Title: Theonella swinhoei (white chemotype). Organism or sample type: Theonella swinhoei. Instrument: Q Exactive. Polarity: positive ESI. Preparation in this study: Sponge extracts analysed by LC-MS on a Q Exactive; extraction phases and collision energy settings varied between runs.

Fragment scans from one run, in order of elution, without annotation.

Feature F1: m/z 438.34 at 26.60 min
(99.1173,1), (117.0913,3), (133.0860,36), (141.1639,3), (149.0239,2), (177.1122,8), (185.1901,2), (195.1229,1), (227.2005,100), (228.2039,23), (229.2072,2), (283.1751,2), (357.2614,5), (381.1098,2)

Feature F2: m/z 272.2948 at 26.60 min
(57.0707,53), (58.0660,25), (62.0609,59), (69.0706,13), (71.0863,48), (81.0705,11), (85.1018,31), (90.0556,27), (95.0861,13), (99.0809,12), (244.2635,28), (254.2475,12), (270.2790,30), (272.2945,100)

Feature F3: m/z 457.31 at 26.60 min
(98.9846,7), (113.0601,12), (119.0855,4), (125.0000,100), (133.0860,38), (169.0260,54), (177.1122,7), (213.0521,8), (227.2004,7), (231.0630,5), (257.0788,5), (275.0887,5), (319.1147,7), (457.3135,40)

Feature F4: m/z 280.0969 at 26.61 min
(57.0707,10), (72.9378,3), (90.9483,7), (118.9429,57), (136.9532,41), (149.0233,61), (150.0267,7), (160.9895,50), (161.9919,3), (177.0050,4), (179.0001,100), (180.0025,7), (197.0107,3), (230.8681,3)

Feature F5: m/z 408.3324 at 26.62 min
(57.0707,3), (59.0500,3), (71.0863,3), (85.1018,1), (89.0603,3), (95.0858,1), (103.0758,3), (149.0234,12), (150.0268,1), (199.1695,3), (227.2006,100), (228.2040,17), (229.2065,1)

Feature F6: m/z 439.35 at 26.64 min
(113.0600,3), (117.0912,3), (133.0861,52), (134.0894,3), (141.1640,3), (149.0235,3), (177.1122,12), (185.1903,3), (227.2005,100), (228.2039,19), (283.1751,3), (357.2605,5), (381.1123,3), (437.2375,3)

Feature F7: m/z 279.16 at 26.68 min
(90.9483,3), (116.9637,2), (118.9429,19), (136.9533,15), (149.0234,50), (150.0267,5), (158.9943,2), (160.9895,49), (161.9921,3), (177.0052,5), (179.0002,100), (180.0026,6), (197.0108,3), (230.8683,3)

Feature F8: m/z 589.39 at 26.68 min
(125.0001,11), (133.0861,8), (157.0861,4), (169.0262,6), (173.0596,1), (177.1127,2), (213.0523,1), (227.2006,13), (228.2041,13), (229.2067,8), (230.2094,3), (247.2056,2), (291.2321,2), (589.3925,100)

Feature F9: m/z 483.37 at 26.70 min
(104.1074,5), (113.0602,1), (117.0913,3), (133.0860,29), (134.0895,1), (141.1638,2), (177.1121,7), (184.0733,10), (227.2005,100), (228.2039,19), (229.2055,2), (401.2872,4), (425.1384,5), (481.2537,2)

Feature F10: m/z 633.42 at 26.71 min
(133.0861,7), (149.0234,2), (169.0261,4), (173.0596,2), (175.0755,1), (177.1124,2), (227.2006,16), (228.2040,15), (229.2067,8), (230.2091,3), (244.2635,5), (247.2055,2), (291.2319,2), (633.4185,100)

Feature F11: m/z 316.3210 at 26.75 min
(57.0708,9), (69.0708,1), (70.0659,5), (71.0863,8), (85.1018,5), (88.0763,18), (95.0861,1), (102.0918,1), (106.0867,40), (107.0900,2), (225.0425,2), (227.2000,1), (298.3099,5), (316.3208,100)

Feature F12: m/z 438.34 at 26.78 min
(113.0604,2), (117.0913,3), (133.0860,40), (141.1636,3), (149.0232,2), (177.1122,8), (199.1690,2), (227.2005,100), (228.2039,21), (229.2101,2), (239.1492,2), (283.1738,2), (357.2611,5), (381.1118,2)

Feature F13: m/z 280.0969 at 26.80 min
(57.0707,11), (72.9378,3), (90.9482,7), (118.9428,54), (136.9532,44), (149.0233,70), (150.0266,7), (160.9895,49), (161.9919,3), (177.0049,4), (179.0001,100), (180.0025,7), (197.0107,3), (230.8680,3)

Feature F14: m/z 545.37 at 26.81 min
(113.0601,9), (121.0649,2), (125.0000,19), (133.0860,9), (169.0260,11), (177.1120,2), (213.0524,2), (227.2004,8), (228.2039,9), (229.2064,5), (230.2089,2), (286.2376,2), (291.2309,2), (545.3660,100)

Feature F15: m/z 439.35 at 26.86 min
(99.1175,3), (117.0913,4), (133.0860,58), (134.0894,3), (141.1636,4), (177.1122,13), (185.1900,3), (195.1230,2), (227.2005,100), (228.2040,17), (229.2141,2), (239.1491,2), (283.1747,3), (357.2604,3)

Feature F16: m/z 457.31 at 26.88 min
(98.9847,6), (113.0601,15), (117.0913,4), (125.0000,100), (133.0860,39), (169.0260,50), (177.1122,7), (213.0524,9), (227.2003,9), (231.0628,6), (257.0783,4), (275.0889,5), (319.1147,7), (457.3134,43)

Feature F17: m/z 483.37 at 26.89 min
(104.1074,7), (113.0598,2), (117.0915,3), (133.0860,32), (134.0895,2), (177.1120,5), (184.0733,10), (185.1898,2), (227.2004,100), (228.2039,19), (229.2057,3), (401.2884,3), (425.1379,5), (481.2534,2)

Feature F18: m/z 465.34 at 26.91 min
(105.0339,2), (117.0912,2), (121.0649,2), (133.0860,16), (167.0558,2), (177.1121,2), (223.0629,2), (227.2005,100), (228.2039,15), (244.2638,2), (299.0610,2), (359.0278,3), (360.0288,3), (361.0262,3)

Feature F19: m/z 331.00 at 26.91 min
(71.0863,3), (74.0607,5), (98.9847,100), (122.0814,14), (174.9923,5), (176.9891,5), (223.0636,37), (224.0640,6), (225.0428,12), (227.2004,7), (249.0786,3), (284.2946,6), (299.0615,11), (300.0621,3)

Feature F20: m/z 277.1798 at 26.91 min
(57.0707,25), (71.0863,4), (116.9475,5), (134.9579,3), (149.0233,100), (158.9942,5), (159.1168,3), (161.0961,9), (177.0049,9), (179.1066,4), (221.1171,15), (235.1691,32), (236.1725,6), (277.1798,11)

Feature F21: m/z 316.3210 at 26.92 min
(57.0707,9), (70.0659,5), (71.0863,8), (85.1018,5), (88.0763,18), (102.0917,1), (106.0867,44), (107.0903,2), (225.0427,5), (226.0434,1), (296.2941,1), (298.3096,4), (299.0614,1), (316.3208,100)

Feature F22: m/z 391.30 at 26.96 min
(89.0602,2), (103.0757,2), (149.0233,100), (150.0267,9), (167.0338,6), (227.2004,78), (228.2037,13), (229.2066,1), (249.0781,1), (273.1144,1), (291.1246,6), (313.2353,2)

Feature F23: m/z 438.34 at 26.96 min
(99.1173,2), (113.0600,2), (117.0914,2), (133.0860,41), (141.1640,3), (149.0232,2), (177.1121,9), (185.1905,2), (195.1231,2), (227.2004,100), (228.2038,21), (229.2074,2), (283.1749,2), (357.2613,3)

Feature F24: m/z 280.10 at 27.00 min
(57.0707,13), (72.9378,3), (90.9482,7), (118.9428,60), (136.9532,40), (149.0233,66), (150.0267,7), (160.9895,51), (161.9920,3), (177.0049,4), (179.0001,100), (180.0026,7), (197.0108,3), (236.1724,6)

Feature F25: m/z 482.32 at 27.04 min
(104.1074,4), (113.0600,1), (117.0913,3), (133.0860,22), (141.1635,1), (177.1122,6), (184.0732,8), (185.1903,1), (227.2003,100), (228.2038,22), (229.2050,2), (299.0614,1), (401.2877,3), (425.1382,3)

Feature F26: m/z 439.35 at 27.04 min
(99.1171,2), (117.0912,4), (133.0860,64), (134.0892,4), (141.1635,4), (177.1120,13), (185.1899,3), (195.1233,3), (227.2004,100), (228.2037,19), (229.2139,3), (239.1494,2), (283.1744,3), (357.2600,2)

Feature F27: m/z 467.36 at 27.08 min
(103.0759,3), (105.0342,2), (113.0599,2), (117.0915,2), (133.0860,25), (134.0899,2), (177.1123,4), (184.0737,2), (199.1690,2), (213.1850,2), (227.2005,100), (228.2039,19), (229.2068,2), (391.1186,2)

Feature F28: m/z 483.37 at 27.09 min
(104.1074,5), (113.0602,2), (117.0913,4), (133.0860,34), (134.0893,2), (141.1635,2), (177.1123,7), (184.0732,9), (185.1894,2), (227.2004,100), (228.2038,18), (229.2084,2), (401.2880,2), (425.1397,3)

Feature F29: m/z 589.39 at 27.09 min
(125.0000,10), (133.0860,8), (157.0860,5), (169.0260,5), (177.1124,2), (227.2004,14), (228.2039,14), (229.2067,8), (230.2095,3), (247.2052,2), (291.2320,2), (304.2839,2), (362.1408,2), (589.3923,100)

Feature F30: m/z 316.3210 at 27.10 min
(57.0707,9), (70.0659,5), (71.0863,8), (85.1018,6), (88.0763,19), (95.0860,1), (102.0917,1), (106.0867,43), (107.0906,2), (225.0426,3), (298.3096,5), (299.0612,1), (299.3125,1), (316.3207,100)

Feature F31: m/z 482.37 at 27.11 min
(104.1073,4), (113.0601,1), (117.0913,2), (133.0860,23), (141.1639,2), (177.1123,5), (184.0733,8), (227.2004,100), (228.2039,22), (229.2044,2), (401.2863,3), (425.1382,2)

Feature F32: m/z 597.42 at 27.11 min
(133.0860,14), (177.1122,3), (227.2004,100), (228.2039,16)

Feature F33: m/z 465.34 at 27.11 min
(117.0914,2), (133.0860,17), (167.0555,1), (177.1118,3), (223.0640,2), (225.0426,2), (227.2005,100), (228.2039,16), (229.2071,2), (244.2639,5), (249.9931,1), (359.0286,2), (360.0279,3), (361.0249,3)

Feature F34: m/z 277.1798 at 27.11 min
(57.0707,24), (71.0863,4), (116.9476,6), (134.9581,4), (149.0234,100), (158.9943,5), (161.0961,9), (177.0048,11), (179.1068,4), (199.1692,5), (221.1172,17), (235.1691,29), (236.1725,6), (277.1800,10)

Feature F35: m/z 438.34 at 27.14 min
(99.1175,2), (117.0913,2), (133.0860,44), (141.1637,3), (149.0234,1), (177.1121,9), (185.1899,3), (227.2004,100), (228.2039,21), (229.2157,2), (239.1490,2), (283.1745,3), (357.2606,3), (381.1116,1)

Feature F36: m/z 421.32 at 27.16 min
(89.0603,60), (95.0859,1), (99.1173,1), (109.1014,5), (117.0911,2), (121.0651,4), (127.1119,20), (133.0860,25), (149.0233,22), (150.0266,2), (165.0910,1), (177.1119,4), (227.2004,100), (228.2039,15)

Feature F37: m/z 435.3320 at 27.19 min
(57.0707,3), (59.0500,6), (71.0863,2), (85.1019,2), (89.0603,4), (95.0861,2), (98.9846,13), (103.0759,3), (119.0856,1), (227.2005,100), (228.2038,16), (229.2065,1), (291.1249,3), (357.2609,5)

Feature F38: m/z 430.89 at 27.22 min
(98.9847,100), (103.0758,2), (107.0860,2), (119.0858,30), (120.0891,2), (125.0001,2), (129.0548,1), (133.0652,3), (133.0861,20), (135.0805,13), (177.1122,4), (208.9531,10), (210.9502,6), (227.2005,11)

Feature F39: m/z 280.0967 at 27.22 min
(57.0708,11), (72.9379,3), (90.9483,7), (118.9429,56), (136.9533,44), (149.0234,70), (150.0267,7), (160.9895,50), (161.9919,3), (177.0051,4), (179.0002,100), (180.0025,7), (197.0108,3), (199.1693,4)

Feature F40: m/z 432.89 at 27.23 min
(98.9847,61), (103.0759,4), (119.0858,17), (120.0893,2), (133.0860,9), (135.0805,7), (177.1122,2), (208.9532,5), (210.9501,4), (227.2004,100), (228.2034,1), (273.1142,2), (291.1251,5), (333.1726,1)

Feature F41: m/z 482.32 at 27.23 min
(104.1075,5), (113.0600,2), (117.0917,3), (133.0860,24), (141.1640,2), (177.1121,5), (184.0734,9), (185.1896,1), (227.2005,100), (228.2039,26), (229.2050,2), (401.2875,3), (425.1380,2)

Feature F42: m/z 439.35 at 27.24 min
(99.1171,3), (113.0598,3), (117.0911,4), (133.0860,61), (134.0896,3), (141.1637,3), (177.1121,13), (185.1901,4), (227.2004,100), (228.2039,19), (239.1486,2), (283.1740,3), (357.2612,3), (381.1119,2)

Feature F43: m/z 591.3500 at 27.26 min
(125.0001,14), (133.0861,14), (157.0860,9), (169.0262,8), (175.1328,3), (177.1128,3), (227.2007,7), (239.0939,3), (285.0095,10), (291.2318,3), (299.0616,5), (304.2843,4), (355.0699,6), (589.3925,100)

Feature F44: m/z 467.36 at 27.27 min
(103.0758,3), (105.0337,2), (117.0914,2), (133.0860,27), (134.0891,2), (177.1122,4), (184.0734,2), (199.1686,2), (213.1848,4), (227.2004,100), (228.2039,19), (229.2058,2), (249.9928,1), (328.0103,1)

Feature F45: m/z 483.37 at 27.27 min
(104.1074,6), (117.0913,3), (133.0860,39), (134.0893,2), (141.1638,2), (177.1120,8), (184.0731,9), (185.1904,2), (227.2005,100), (228.2038,19), (229.2082,2), (401.2885,3), (425.1396,3), (481.2556,1)

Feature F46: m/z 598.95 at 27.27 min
(133.0860,10), (157.1225,1), (175.1327,2), (177.1120,2), (213.1848,8), (227.2004,100), (228.2037,18), (229.2065,2)

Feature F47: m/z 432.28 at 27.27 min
(98.9847,100), (103.0759,3), (119.0858,24), (120.0891,3), (133.0860,13), (135.0806,10), (177.1120,2), (208.9532,9), (210.9502,7), (227.2004,14), (228.2038,2), (273.1144,4), (291.1249,8), (333.1720,2)

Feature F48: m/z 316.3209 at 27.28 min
(57.0707,9), (70.0658,4), (71.0863,7), (85.1018,5), (88.0762,17), (90.0554,1), (102.0920,1), (106.0866,46), (107.0900,2), (225.0424,2), (298.3106,4), (299.3130,1), (300.2892,1), (316.3207,100)

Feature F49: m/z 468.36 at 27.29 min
(103.0758,9), (105.0338,4), (113.0600,4), (117.0911,4), (133.0860,63), (134.0896,6), (175.0965,6), (177.1120,12), (184.0730,7), (199.1688,4), (213.1847,7), (227.2004,100), (228.2037,44), (229.2065,5)

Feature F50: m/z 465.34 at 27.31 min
(105.0338,1), (117.0914,2), (133.0860,19), (171.1381,3), (177.1120,3), (223.0633,1), (225.0430,1), (227.2005,100), (228.2039,15), (229.2066,1), (299.0614,1), (359.0293,1), (360.0284,2), (361.0264,2)

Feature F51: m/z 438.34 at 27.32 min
(98.9844,1), (99.1173,2), (117.0912,3), (133.0860,44), (141.1638,2), (177.1120,9), (185.1900,2), (195.1224,2), (227.2004,100), (228.2039,21), (229.2075,2), (239.1496,2), (283.1740,3), (357.2606,3)

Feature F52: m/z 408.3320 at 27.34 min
(57.0707,3), (59.0500,3), (71.0863,3), (89.0603,2), (95.0862,1), (103.0758,3), (149.0233,11), (150.0267,1), (227.2005,100), (228.2038,17), (229.2061,1)

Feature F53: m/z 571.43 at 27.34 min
(131.0703,1), (133.0860,46), (134.0895,1), (141.1641,1), (177.1119,12), (185.1903,3), (227.2004,100), (228.2037,20), (229.2097,2)

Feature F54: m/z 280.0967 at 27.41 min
(57.0708,11), (72.9379,3), (90.9483,6), (118.9429,59), (136.9533,38), (149.0234,69), (150.0268,7), (160.9896,49), (161.9920,3), (177.0050,4), (179.0002,100), (180.0026,7), (197.0108,3), (230.8682,3)

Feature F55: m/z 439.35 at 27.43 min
(99.1173,2), (117.0914,4), (133.0861,67), (134.0893,4), (141.1639,4), (177.1123,15), (185.1904,3), (195.1229,3), (227.2005,100), (228.2040,17), (229.2172,3), (239.1491,3), (283.1758,3), (437.2307,2)

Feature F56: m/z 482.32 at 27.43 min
(104.1074,4), (117.0915,3), (133.0860,29), (141.1632,1), (177.1122,6), (184.0734,8), (185.1898,2), (227.2005,100), (228.2039,22), (229.2076,1), (401.2879,2), (425.1399,2)

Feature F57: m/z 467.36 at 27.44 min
(103.0759,4), (105.0339,2), (117.0914,2), (133.0860,29), (171.1377,2), (177.1120,4), (184.0735,3), (213.1852,5), (227.2005,100), (228.2040,17), (229.2066,2)

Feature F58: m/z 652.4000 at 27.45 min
(149.0235,14), (169.0262,100), (173.0598,16), (175.0757,14), (177.1125,21), (213.0523,30), (227.2008,28), (241.1433,9), (257.0784,26), (301.1046,18), (307.2631,21), (345.1314,8), (635.3790,9), (650.3963,22)

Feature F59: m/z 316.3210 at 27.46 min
(57.0708,14), (70.0659,7), (71.0863,12), (85.1018,8), (88.0763,21), (89.0795,1), (102.0918,1), (106.0867,57), (107.0902,2), (225.0438,1), (298.3097,4), (299.3129,1), (316.3208,100)

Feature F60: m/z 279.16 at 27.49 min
(90.9482,3), (116.9637,2), (118.9428,20), (136.9532,13), (149.0233,82), (150.0266,7), (158.9942,2), (160.9895,47), (161.9918,2), (177.0050,5), (179.0001,100), (180.0025,6), (197.0107,3), (230.8682,3)

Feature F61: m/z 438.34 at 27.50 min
(99.1174,2), (113.0601,2), (117.0911,3), (133.0860,53), (141.1636,4), (177.1120,11), (185.1899,3), (195.1227,2), (227.2004,100), (228.2037,24), (229.2101,2), (239.1485,2), (283.1747,3), (357.2610,3)

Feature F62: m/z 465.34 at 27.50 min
(105.0338,1), (117.0915,2), (121.0649,1), (133.0860,22), (171.1380,10), (172.1413,1), (177.1125,3), (227.2005,100), (228.2038,17), (244.2635,1), (299.0613,1), (359.0284,1), (360.0273,3), (361.0271,2)

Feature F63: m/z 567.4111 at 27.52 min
(85.1018,2), (87.0448,3), (89.0603,14), (99.0809,1), (115.0757,1), (117.0914,3), (133.0860,7), (177.1120,1), (227.2005,100), (228.2039,22), (229.2063,2)

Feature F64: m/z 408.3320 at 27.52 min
(57.0707,3), (59.0499,3), (71.0863,3), (89.0603,3), (95.0860,1), (103.0759,3), (149.0234,12), (150.0269,1), (227.2005,100), (228.2038,16), (229.2064,1)

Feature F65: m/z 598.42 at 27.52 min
(133.0860,5), (157.1223,6), (159.1385,1), (175.1329,10), (227.2005,100), (228.2038,18), (229.2068,2), (233.1747,3), (309.2264,1)

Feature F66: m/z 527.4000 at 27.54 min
(117.0913,7), (131.0704,2), (133.0861,75), (134.0891,4), (135.1019,1), (141.1639,4), (177.1123,19), (178.1158,1), (185.1903,6), (221.1384,2), (227.2005,100), (228.2039,19), (229.2144,3), (469.1651,1)

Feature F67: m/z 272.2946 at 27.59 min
(57.0708,52), (58.0660,24), (62.0609,59), (69.0707,15), (71.0863,47), (81.0705,15), (83.0862,15), (85.1018,26), (90.0556,32), (95.0861,24), (109.1016,17), (226.2529,26), (244.2634,28), (272.2945,100)

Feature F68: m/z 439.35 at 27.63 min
(97.1019,2), (99.1174,3), (117.0913,4), (133.0861,78), (134.0891,4), (141.1642,5), (149.0232,1), (177.1123,16), (185.1899,5), (227.2005,100), (228.2040,19), (229.2121,3), (239.1485,3), (283.1743,4)

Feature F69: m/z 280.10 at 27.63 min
(72.9378,2), (90.9483,3), (116.9636,2), (118.9429,22), (136.9532,15), (149.0234,58), (150.0267,6), (160.9895,49), (161.9920,3), (177.0050,4), (179.0001,100), (180.0026,8), (197.0108,3), (230.8682,3)

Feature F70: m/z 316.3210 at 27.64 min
(57.0707,12), (70.0659,5), (71.0863,10), (85.1018,8), (86.0606,1), (88.0763,21), (89.0796,1), (106.0867,56), (107.0900,2), (298.3098,4), (316.3208,100)

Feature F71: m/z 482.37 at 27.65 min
(104.1075,3), (117.0912,9), (131.0705,2), (133.0860,100), (141.1638,6), (177.1121,22), (184.0735,5), (185.1901,7), (227.2004,89), (228.2038,19), (229.2168,4), (283.1758,2), (401.2884,2), (425.1381,2)

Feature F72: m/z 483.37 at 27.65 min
(104.1072,2), (117.0913,9), (131.0705,2), (133.0860,100), (134.0892,5), (141.1636,6), (177.1121,20), (184.0732,4), (185.1901,4), (227.2004,57), (228.2038,11), (229.2169,3), (239.1490,2), (283.1752,2)

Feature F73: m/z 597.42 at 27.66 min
(133.0860,4), (157.1223,6), (171.1378,4), (175.1328,10), (227.2004,100), (228.2039,16), (233.1748,3)

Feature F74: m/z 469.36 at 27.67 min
(99.1172,1), (103.0756,5), (117.0911,9), (133.0860,100), (134.0893,6), (135.1019,1), (141.1639,3), (177.1122,19), (184.0735,2), (213.1835,8), (227.2005,39), (228.2035,8), (244.2628,3), (367.1214,2)

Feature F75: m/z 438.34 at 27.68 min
(97.1016,2), (99.1173,2), (117.0913,3), (133.0860,65), (141.1638,5), (177.1122,14), (185.1903,4), (195.1218,3), (227.2004,100), (228.2038,19), (229.2146,2), (239.1502,2), (283.1754,4), (357.2613,2)

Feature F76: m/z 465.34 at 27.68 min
(97.1016,4), (99.1173,1), (117.0913,9), (131.0698,1), (133.0860,98), (141.1636,5), (149.0449,1), (171.1379,19), (172.1413,2), (177.1125,15), (227.2005,100), (228.2039,17), (244.2629,2), (361.0260,2)

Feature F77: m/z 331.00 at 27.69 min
(71.0863,2), (74.0608,3), (85.1018,2), (98.9847,100), (100.9888,2), (122.0815,11), (174.9922,6), (176.9891,5), (223.0637,8), (224.0645,1), (225.0425,3), (227.2005,5), (284.2945,4), (299.0610,3)

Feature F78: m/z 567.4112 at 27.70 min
(87.0448,2), (89.0603,11), (103.0760,1), (113.0600,1), (115.0757,1), (117.0913,2), (133.0861,5), (227.2005,100), (228.2039,23), (229.2064,2)

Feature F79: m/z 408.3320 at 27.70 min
(57.0707,3), (59.0500,3), (71.0863,2), (85.1019,1), (89.0603,3), (103.0759,3), (149.0233,10), (150.0267,1), (227.2005,100), (228.2039,16), (229.2061,1)

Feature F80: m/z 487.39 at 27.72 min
(117.0912,9), (118.0948,2), (133.0860,100), (134.0895,35), (135.0908,5), (141.1635,5), (142.1673,4), (177.0891,1), (177.1124,18), (178.1160,7), (185.1899,5), (186.1930,4), (229.2154,1), (230.2196,2)

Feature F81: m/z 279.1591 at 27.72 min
(57.0708,13), (72.9378,3), (90.9483,6), (113.0601,3), (116.9476,3), (118.9429,57), (136.9533,40), (149.0234,85), (150.0267,8), (160.9896,51), (177.0050,5), (179.0002,100), (180.0027,6), (230.8682,3)

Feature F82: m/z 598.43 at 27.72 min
(133.0858,4), (157.1222,7), (159.1380,1), (171.1379,6), (175.1329,13), (227.2004,100), (228.2039,17), (229.2071,2), (233.1750,5), (309.2258,1)

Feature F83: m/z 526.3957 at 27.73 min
(57.0707,4), (59.0499,1), (71.0863,4), (73.0654,1), (85.1018,4), (87.0448,3), (89.0603,21), (113.0598,1), (133.0861,7), (227.2005,100), (228.2039,23), (229.2066,2)

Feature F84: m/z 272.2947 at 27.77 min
(57.0708,67), (58.0659,24), (62.0608,64), (69.0706,15), (71.0863,53), (72.0452,12), (81.0706,14), (83.0862,13), (85.1018,34), (90.0555,35), (95.0861,17), (244.2634,30), (254.2477,13), (272.2945,100)

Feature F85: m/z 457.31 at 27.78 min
(98.9846,8), (113.0600,29), (117.0912,6), (121.0650,7), (125.0000,100), (133.0860,50), (169.0260,49), (177.1119,6), (213.0525,9), (227.2003,24), (257.0777,5), (275.0877,6), (319.1136,9), (457.3137,81)

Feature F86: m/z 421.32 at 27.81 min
(89.0603,100), (97.1018,1), (99.1172,2), (109.1015,3), (117.0914,3), (127.1119,12), (133.0860,40), (141.1637,2), (149.0233,19), (177.1118,5), (227.2004,75), (228.2039,12)

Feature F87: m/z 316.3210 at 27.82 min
(57.0707,10), (70.0659,5), (71.0863,10), (85.1018,6), (88.0763,19), (106.0867,55), (107.0900,2), (298.3107,3), (316.3207,100)

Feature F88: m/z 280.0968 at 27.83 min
(57.0707,14), (72.9378,4), (90.9483,7), (95.0861,4), (118.9429,62), (136.9533,40), (149.0234,87), (150.0267,9), (160.9895,51), (161.9919,3), (177.0050,4), (179.0001,100), (180.0025,7), (230.8680,3)

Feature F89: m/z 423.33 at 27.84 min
(89.0603,100), (90.0634,5), (95.0861,2), (103.0758,3), (109.1016,2), (117.0915,3), (127.1120,5), (133.0860,38), (134.0894,3), (149.0233,12), (177.1122,6), (213.1849,2), (227.2005,45), (228.2040,7)

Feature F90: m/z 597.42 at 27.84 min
(133.0860,4), (157.1224,5), (171.1380,14), (172.1414,2), (175.1328,9), (227.2004,100), (228.2037,17), (229.2058,2), (233.1749,4)

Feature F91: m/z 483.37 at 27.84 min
(104.1075,3), (117.0914,8), (133.0860,79), (134.0892,3), (135.1012,1), (141.1638,5), (177.1121,16), (184.0735,5), (185.1900,5), (227.2004,100), (228.2039,17), (229.2119,3), (327.1998,1), (425.1365,2)
